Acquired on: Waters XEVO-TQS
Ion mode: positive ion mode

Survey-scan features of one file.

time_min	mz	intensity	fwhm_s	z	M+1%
4.39	270.563	4.7e6	8	-	-
4.39	155.316	4.7e6	54	-	-
4.39	270.942	4.3e6	9	-	-
4.39	271.195	4.3e6	7	-	-
4.39	271.322	4.0e6	9	-	-
4.39	91.114	3.6e6	34	-	-
4.39	167.208	3.5e6	11	-	-
4.39	271.132	3.4e6	10	-	-
4.39	61.132	3.0e6	19	-	-
4.39	271.385	2.7e6	8	-	-
4.40	239.063	9.4e6	11	-	-
4.40	239.316	6.7e6	8	-	-
4.40	216.671	6.0e6	37	-	-
4.40	217.114	5.6e6	11	-	-
4.40	270.816	4.9e6	20	-	-
4.40	270.626	4.8e6	14	-	-
4.40	270.689	4.4e6	13	-	-
4.40	173.343	4.0e6	4	-	-
4.40	199.719	3.6e6	87	-	-
4.40	239.442	2.4e6	7	-	-
4.42	239.126	9.7e6	9	-	-
4.42	238.620	8.4e6	9	-	-
4.42	238.683	8.2e6	10	-	-
4.42	239.000	8.1e6	10	-	-
4.42	239.189	7.6e6	10	-	-
4.42	239.253	7.5e6	9	-	-
4.42	216.924	7.2e6	12	-	-
4.42	238.493	7.1e6	9	-	-
4.42	217.177	6.3e6	11	-	-
4.42	216.861	5.5e6	13	-	-
4.42	271.069	5.1e6	9	-	-
4.42	279.039	3.6e6	8	-	-
4.42	217.367	3.5e6	12	-	-
4.42	217.430	2.8e6	11	-	-
4.42	199.403	2.7e6	15	-	-
4.42	59.867	2.6e6	10	-	-
4.42	61.259	2.5e6	15	-	-
4.44	238.810	1.2e7	9	-	-
4.44	238.936	1.0e7	10	-	-
4.44	238.746	9.8e6	10	-	-
